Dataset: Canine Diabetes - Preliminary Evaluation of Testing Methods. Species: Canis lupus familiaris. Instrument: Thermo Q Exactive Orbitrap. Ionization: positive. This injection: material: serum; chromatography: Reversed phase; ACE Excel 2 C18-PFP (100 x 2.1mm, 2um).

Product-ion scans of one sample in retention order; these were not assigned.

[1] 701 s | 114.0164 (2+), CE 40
59.5214:10 62.0240:3 68.5265:7 71.0291:100 71.5298:6 74.0600:4 80.0344:46 80.5351:4 82.5371:16 90.0008:3 91.0011:5 91.5426:4 99.0060:3 100.0061:4 100.0243:3 118.0348:3 121.9661:2

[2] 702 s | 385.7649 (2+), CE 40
57.0702:57 59.0494:64 61.4012:65 71.7491:57 80.4045:60 100.3359:65 119.8783:63 129.1951:74 144.8199:77 150.7017:66 224.0071:62 327.1855:100 610.2559:75 735.2342:88

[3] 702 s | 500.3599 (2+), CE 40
73.0288:3 85.0646:3 86.5399:3 87.0441:10 87.0806:5 89.0596:100 90.0632:3 101.0635:3 101.0964:17 107.0706:3 131.1068:4 133.0856:20 145.1219:6 159.1384:5 176.7041:3 179.4556:3 191.1284:4 426.1690:3

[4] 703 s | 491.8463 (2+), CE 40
68.3927:8 73.0286:12 77.2295:8 78.6226:9 87.0440:15 89.0596:100 106.5217:9 112.3128:10 131.0180:10 133.0860:21 145.1229:11 155.7593:9 165.4265:10 168.6873:9 247.7545:9 480.7017:10

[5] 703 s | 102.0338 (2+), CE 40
56.9651:69 58.5049:8 59.0606:16 60.0447:100 61.0400:14 61.0481:3 67.5100:31 76.5151:39 79.0180:21 85.5206:6 88.0232:27 97.0286:2

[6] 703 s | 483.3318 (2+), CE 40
89.0596:100 91.1064:26 138.2485:26 193.7292:25 255.3562:25 257.3254:24 260.2602:30 276.7583:26 331.1742:25 340.6628:26 417.4029:31 441.9656:33 554.4649:30

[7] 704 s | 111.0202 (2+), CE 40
56.9651:6 57.9352:5 72.9372:5 85.5206:5 87.0040:93 87.5057:6 88.0043:60 89.0019:8 96.0096:21 97.0094:100 98.0077:18 99.5126:5 106.0150:10 113.9640:25 115.9639:30 116.9718:8 131.9748:14 133.9746:7

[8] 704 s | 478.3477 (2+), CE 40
73.0647:5 83.0857:4 87.0441:16 87.0803:5 89.0595:100 101.0592:4 101.0958:25 103.0755:5 117.0924:4 133.0860:27 145.1221:20 159.1376:7 177.1119:4 189.1483:4 191.1274:6 279.7301:4 463.1060:4 638.4313:4

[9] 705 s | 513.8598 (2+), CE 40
83.1832:13 84.4989:12 87.0444:19 89.0595:100 101.0958:13 109.2871:13 123.4017:13 140.8691:14 1011.6393:18

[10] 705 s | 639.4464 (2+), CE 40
89.0597:100 101.0965:12 133.0854:17 133.1461:8 145.1221:12 163.1280:7 176.7226:8 180.7498:9 184.0495:8 262.2659:8 382.0678:9 389.9925:10 729.4366:9

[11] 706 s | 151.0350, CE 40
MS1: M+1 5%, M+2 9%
78.9987:3 87.0040:7 88.0041:76 95.0492:3 97.0095:100 100.0243:2 105.0035:7 106.0147:14 111.0202:8 113.9634:2 115.9637:21 116.9718:9 123.0439:3 128.0192:7 133.9745:17 138.9799:7

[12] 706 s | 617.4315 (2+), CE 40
87.0441:17 88.1164:4 89.0595:100 101.0962:17 103.0756:5 106.8006:4 133.0856:22 141.6336:4 145.1220:19 177.1118:7 179.7512:4 203.1637:8 231.3185:4 255.9661:5 823.1074:5

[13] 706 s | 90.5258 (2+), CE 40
52.5442:91 83.2985:100 144.2167:99 171.0532:95

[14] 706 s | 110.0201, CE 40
72.9370:5 74.9976:8 87.0040:100 88.0042:10 96.0094:22 97.0095:15 98.0136:2 106.0150:3

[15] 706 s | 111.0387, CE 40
56.9651:6 77.0129:3 87.0041:79 88.0042:56 89.0018:8 96.0095:19 97.0096:100 98.0070:15 106.0145:5

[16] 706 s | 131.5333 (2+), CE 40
76.5150:4 85.5206:3 87.0040:11 88.0042:64 89.0020:15 97.0095:100 97.5115:5 98.0072:26 99.5120:24 100.5099:6 106.0145:12 108.5174:10 115.9637:19 116.9718:9 117.9593:4 133.9744:17 135.9697:4 138.9798:3

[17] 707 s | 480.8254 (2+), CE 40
66.7181:14 89.0596:100 101.0599:18 104.1581:15 110.2799:16 133.0861:19 181.6133:17 192.0035:17 193.8578:16 218.1170:18 239.2120:15 262.4376:20 394.7358:21 683.4196:23 726.0217:19 782.8199:16 829.5038:35 894.4588:18

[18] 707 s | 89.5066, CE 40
56.9651:39 60.9528:20 72.0445:28 72.0808:100

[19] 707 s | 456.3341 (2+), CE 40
73.0283:6 83.0857:5 87.0441:7 87.0806:7 89.0596:100 101.0599:5 101.0965:21 103.0752:15 133.0856:16 145.1221:17 177.1116:4 189.1493:4 191.1286:6 297.2289:4 326.7930:4 508.4005:4 733.4165:4 806.4831:5

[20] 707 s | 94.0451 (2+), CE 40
50.5162:3 59.5214:17 60.0216:2 62.0240:4 68.5265:12 71.0291:100 71.5296:13 72.0279:8 77.5314:3 80.0344:46 80.5350:10 81.0333:3 82.5371:13 89.0396:3 91.5425:3 100.0244:3 118.0345:4

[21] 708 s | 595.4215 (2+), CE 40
83.0856:4 87.0440:14 87.0805:3 89.0596:100 101.0958:21 103.0751:3 117.0917:3 131.1075:3 133.0855:21 145.1221:20 147.1006:3 189.1481:4 195.9268:3 228.4243:3 258.1540:3 258.5594:3 292.2687:3 456.5463:3

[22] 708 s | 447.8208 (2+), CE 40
78.5893:11 84.7618:9 87.3356:11 89.0595:100 99.3709:10 101.0962:15 118.8294:10 133.0856:11 135.9042:12 145.1218:12 208.3235:10 333.5207:10 378.6254:10 465.5608:11 552.9752:10 621.7695:10 721.6889:12 885.0445:13

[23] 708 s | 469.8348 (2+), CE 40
83.0856:12 87.0444:10 89.0597:100 92.0760:21 115.1119:13 121.3711:12 126.3825:11 168.6057:11 173.1533:17 188.6739:11 415.7177:13 643.9850:14

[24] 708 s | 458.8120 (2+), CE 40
89.0596:100 103.9135:24 164.7224:20 168.2199:23 537.8401:26 741.4565:36

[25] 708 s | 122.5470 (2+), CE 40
56.9651:78 58.5048:10 67.5100:36 70.0125:6 76.5151:35 79.0179:76 79.5199:3 85.5206:4 88.0231:100 88.5249:4 90.5259:6 97.0285:10 99.5309:7

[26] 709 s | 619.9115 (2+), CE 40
89.0600:100 140.8249:79 145.3019:70 175.3355:77 649.3279:78 741.9866:80 785.5270:75

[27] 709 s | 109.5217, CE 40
71.9404:3 72.9370:6 74.9978:8 77.9986:5 84.0029:5 86.0066:4 87.0039:100 90.9477:4 96.0093:29 98.0135:3

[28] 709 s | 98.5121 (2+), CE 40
56.0498:49 56.9651:43 57.0451:100 57.0531:25 57.0708:11 58.0653:15 70.0649:9 71.0604:10 72.0443:41 115.7483:10

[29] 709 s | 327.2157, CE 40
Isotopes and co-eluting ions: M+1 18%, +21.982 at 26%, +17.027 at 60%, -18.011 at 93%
50.9303:84 61.0036:100 71.0844:82 99.0139:95 274.2169:88

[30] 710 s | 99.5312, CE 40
55.0544:27 57.0451:39 58.0653:29 72.0445:41 83.0129:100

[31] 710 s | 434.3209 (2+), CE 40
73.0652:6 77.0417:8 80.2785:4 83.0854:4 87.0441:8 87.0807:5 89.0596:100 90.0632:4 101.0598:4 101.0960:19 103.0756:16 104.0789:4 133.0859:7 145.1220:16 147.1017:4 159.1385:6 458.7163:4 516.4912:4

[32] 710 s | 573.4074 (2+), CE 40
83.0857:4 85.0646:5 87.0441:15 89.0596:100 101.0600:5 101.0961:17 103.0752:3 133.0858:24 145.1224:20 147.1019:6 159.1385:4 160.2306:3 177.1127:5 189.1480:8 191.1284:5 203.1640:4 655.8260:3 969.8809:3

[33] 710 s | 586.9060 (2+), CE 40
83.5736:10 86.7890:9 87.0437:10 89.0596:100 90.5328:8 101.0957:12 118.8566:8 133.0853:14 213.8069:11 232.9998:10 242.9682:9 245.9299:10 436.4266:10 1021.4143:12

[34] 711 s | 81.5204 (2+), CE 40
54.0342:100 55.5404:13 56.9651:28 76.1391:15 83.3460:13 100.2977:14 139.5204:14

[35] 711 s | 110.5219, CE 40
56.9651:4 72.9372:3 74.9976:3 77.9986:4 87.0040:100 88.0041:38 90.9473:2 96.0093:18 97.0096:55 106.0147:9 108.9584:4

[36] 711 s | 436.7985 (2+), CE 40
68.4037:24 75.5843:23 89.0599:100 92.3507:25 93.1215:27 96.0208:24 101.0965:25 102.8540:24 128.6592:27 153.9653:23 230.6012:22 242.5162:25 345.7397:24 377.4387:27 429.3456:25 524.7953:25 697.4283:36 741.4601:28

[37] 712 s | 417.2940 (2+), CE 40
59.0494:100 65.9543:22 69.7846:21 77.9069:22 80.5317:22 85.4016:22 89.0596:94 89.7536:19 92.0829:45 133.0861:30 155.0815:19 180.2694:19 215.6914:20 564.6838:27 781.3292:25 812.5258:29

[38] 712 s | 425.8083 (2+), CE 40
85.8364:13 89.0596:100 101.0958:28 103.0756:21 107.0771:12 115.1116:22 137.7393:13 169.2290:13 173.1530:18 177.1129:13 220.4631:14 454.9483:16 688.3278:16

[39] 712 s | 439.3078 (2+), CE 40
70.9906:22 89.0596:100 114.9575:29 155.9380:24 164.3739:23 200.7154:21 277.3076:23 280.4152:31 378.4117:27 410.2340:25 463.4373:25

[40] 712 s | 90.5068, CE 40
51.5921:87 60.2339:81 70.3646:78 75.1779:87 84.6209:100 84.6531:86

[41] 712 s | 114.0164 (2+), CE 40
59.5214:10 62.0240:4 68.5265:7 71.0291:100 71.5297:7 74.0602:5 80.0344:52 80.5352:4 82.5371:20 83.0376:3 89.0397:3 90.0008:4 91.0010:5 91.5425:3 99.0059:6 100.0062:3 100.0244:3 118.0349:3

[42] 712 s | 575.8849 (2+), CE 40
82.0746:29 89.0596:100 92.0762:40 101.0963:26 104.3565:25 158.1576:25 165.7377:27 180.9779:26 309.2958:33 350.7385:40 472.2431:30 558.7728:40 645.8079:32 867.0687:30 905.6785:34 931.5845:37

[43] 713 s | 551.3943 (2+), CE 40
83.0858:4 87.0441:15 87.0803:4 89.0596:100 101.0600:4 101.0962:19 103.0755:10 107.0706:3 133.0855:21 145.1224:20 147.1013:5 159.1376:5 177.1118:4 189.1480:5 191.1285:5 301.8694:3 316.7601:3 325.1781:3

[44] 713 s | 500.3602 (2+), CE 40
79.9536:13 87.8378:14 89.0596:100 100.1293:13 103.9371:15 108.0664:14 133.0860:26

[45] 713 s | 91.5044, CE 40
56.9653:92 74.7894:100 79.1073:95

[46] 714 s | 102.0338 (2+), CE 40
56.9651:58 58.5048:3 59.0606:20 60.0447:100 61.0397:14 61.0479:3 67.5101:24 76.5150:28 79.0179:15 85.5204:3 88.0231:27 97.0286:5

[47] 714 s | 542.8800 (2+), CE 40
77.7191:7 85.0648:8 87.0440:9 89.0596:100 101.0962:9 111.2020:7 133.0860:9 145.1220:13 165.1359:8 172.0594:7 237.5394:9 453.8327:8 461.2495:8 801.7687:9 896.7498:11

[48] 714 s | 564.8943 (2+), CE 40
87.0436:14 89.0596:100 106.6470:11 108.5229:11 119.5502:10 122.1253:10 133.0860:19 159.1382:12 177.1131:11 226.6082:13 873.7670:12

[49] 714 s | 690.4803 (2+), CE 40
103.0755:59 103.2443:42 115.1105:45 133.0860:100 145.1222:50 151.9369:44 159.1375:48 159.8485:46 177.1115:68 397.4335:53 548.2976:48

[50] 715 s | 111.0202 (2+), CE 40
76.5153:9 78.0572:4 87.0039:78 88.0042:88 88.5031:8 89.0021:18 96.0096:18 97.0095:100 98.0072:30 98.5119:6 99.5121:6 106.0148:20 108.5171:4 113.9634:32 115.9642:41 117.9595:6 131.9742:20 133.9746:20

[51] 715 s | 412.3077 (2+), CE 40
59.0494:100 77.9980:5 87.0441:8 87.0806:8 89.0596:89 94.6705:4 101.0958:18 103.0752:8 114.2128:4 127.9492:4 130.9340:4 133.0862:8 147.1019:5 154.3309:4 159.1376:6 203.1640:4 238.2499:5 315.4435:5

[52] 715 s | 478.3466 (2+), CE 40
72.9855:16 87.0444:23 89.0596:100 99.3927:16 101.0595:17 115.1114:19 120.3434:19 159.1365:20 590.8958:20 605.9590:21 780.4431:22

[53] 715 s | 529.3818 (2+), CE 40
83.0857:2 87.0441:15 87.0806:3 89.0596:100 90.0626:3 101.0599:4 101.0964:18 103.0755:10 117.0906:4 131.1068:2 133.0854:22 145.1219:16 147.1019:4 159.1383:8 177.1118:4 189.1482:4 191.1286:3 203.1639:10

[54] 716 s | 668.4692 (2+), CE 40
101.0598:16 101.0961:22 103.0751:17 108.9468:14 133.0858:100 137.7517:9 145.1227:25 165.5995:10 177.1126:16 203.1650:13 321.8628:16 534.9532:12 789.1102:14 968.8694:16

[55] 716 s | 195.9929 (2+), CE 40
51.9402:43 68.9427:35 72.9370:93 89.2691:27 90.9477:30 102.9478:28 113.9635:100 119.9510:30 120.9587:27 125.9643:37 131.9740:43 143.9748:34 149.9613:60 155.9744:96 167.9712:28 178.9909:34 267.8949:25 380.9438:27

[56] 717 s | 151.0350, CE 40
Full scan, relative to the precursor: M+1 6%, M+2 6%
67.9349:2 78.9987:3 87.0040:3 88.0041:74 91.0540:2 97.0096:100 100.0240:3 105.0034:3 106.0147:18 111.0202:9 115.9638:24 116.9717:12 118.0349:2 128.0187:3 133.9743:15 138.9798:3 146.0298:2

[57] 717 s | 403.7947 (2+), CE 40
57.0700:12 59.0495:100 60.5231:9 70.9575:10 89.0596:52 93.3376:9 103.0752:15 125.9175:9 133.0848:13 266.2345:9 335.2126:9 378.7328:10 411.1174:9

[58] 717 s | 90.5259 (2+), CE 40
53.9886:81 56.9650:100 59.5481:85 74.5532:85 77.8790:93 83.4722:85 132.4713:83

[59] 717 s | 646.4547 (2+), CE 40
101.0960:34 103.0750:19 109.8659:14 133.0856:100 142.0659:15 145.1221:75 147.1018:16 152.6839:15 168.5012:14 177.1115:53 189.1479:30 191.1275:29 233.9183:14 270.9779:15 291.9002:17 387.9507:17 463.2432:21 466.7286:17

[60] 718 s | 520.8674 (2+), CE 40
74.8114:7 86.0963:32 87.0441:11 87.0806:7 89.0596:100 96.4294:8 101.0961:28 103.0756:11 124.9997:30 133.0860:14 135.9055:7 162.2413:8 184.0734:96 357.5460:7 484.5129:7 810.9760:8 883.4743:7 962.0836:8

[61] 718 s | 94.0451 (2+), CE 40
59.5214:16 62.0239:3 68.5265:10 71.0291:100 71.5298:12 72.0280:6 77.0084:3 80.0344:51 80.5354:7 81.0331:6 82.5370:11 91.5425:3 100.0244:4 118.0344:3

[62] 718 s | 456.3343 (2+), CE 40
89.0596:100 103.0756:17 104.0081:14 117.0906:14 118.4909:14 133.0857:17 516.8812:18 586.0919:19 879.0809:18

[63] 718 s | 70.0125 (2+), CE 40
84.9398:52 92.0769:100

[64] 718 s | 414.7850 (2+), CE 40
59.0494:100 70.9742:19 73.8986:17 85.9780:20 93.4934:24 103.7514:21 114.9980:21 126.2693:19 333.6378:23 335.7486:22 785.7374:25

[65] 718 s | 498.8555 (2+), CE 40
73.0284:9 87.0440:7 87.0804:6 89.0595:100 101.0595:8 101.0961:20 103.0752:9 133.0860:10 145.1221:9 153.5944:5 159.1368:5 181.7620:5 197.7746:5 223.9985:5 277.4968:5 328.6995:5 644.5211:5 705.3117:6

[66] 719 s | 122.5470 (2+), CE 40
56.9650:77 58.5047:8 67.5100:37 70.0125:7 76.5151:36 79.0179:76 79.5198:3 85.5205:5 88.0231:100 88.5248:4 90.5258:7 97.0285:9 99.5309:9

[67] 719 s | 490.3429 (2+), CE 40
73.0285:14 75.8143:13 75.9404:12 89.0596:100 103.0751:11 133.0855:19 269.3638:12 385.4524:13 935.3693:13

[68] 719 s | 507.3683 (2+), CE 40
73.0285:11 85.0649:3 87.0442:16 87.0806:5 89.0596:100 101.0596:5 101.0963:21 103.0755:22 117.0913:4 133.0859:23 145.1220:19 147.1012:4 159.1383:13 177.1127:3 189.1489:8 191.1284:5 203.1638:8 205.1446:3

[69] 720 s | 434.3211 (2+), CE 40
60.8356:19 77.0415:83 79.7006:20 89.0596:100 91.0575:29 93.0365:35 96.7595:18 116.4575:20 176.4262:21 225.6892:18 281.4496:22 390.8156:23 411.2158:25 438.6786:21 472.9650:21 544.2343:27 623.1036:25 663.7344:21

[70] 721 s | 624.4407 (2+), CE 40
87.0441:16 89.0595:100 100.8657:3 101.0599:5 101.0963:12 103.0756:4 131.1060:5 133.0860:35 137.7293:3 145.1222:14 159.1384:7 177.1118:6 187.1543:3 189.1479:4 203.1638:5 282.7186:3 1064.9633:5

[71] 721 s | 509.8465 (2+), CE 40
71.8628:13 87.0441:14 89.0597:100 103.0752:15 106.0152:12 118.5449:12 138.3567:12 159.1382:16 698.4337:15 741.4580:19 785.4835:17 843.5233:20 887.5506:24

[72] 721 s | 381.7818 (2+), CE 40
56.5673:18 57.0200:17 57.0702:25 59.0494:100 76.1119:20 89.0602:21 111.9496:18 186.6840:16 201.5744:17 223.6544:18 518.6688:17

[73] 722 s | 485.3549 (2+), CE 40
73.0285:9 73.0648:5 85.0649:4 87.0439:16 87.0806:4 89.0597:100 92.0772:3 101.0599:10 101.0961:21 103.0756:16 133.0854:20 145.1223:17 147.1012:10 159.1384:3 177.1117:4 191.1275:10 203.1647:5 832.1969:3

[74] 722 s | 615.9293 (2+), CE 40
87.0441:13 89.0596:100 92.0829:27 103.0752:10 111.7735:8 133.0856:46 145.1212:9 159.1384:10 191.1273:10 203.1110:9 383.5598:12 741.5613:10
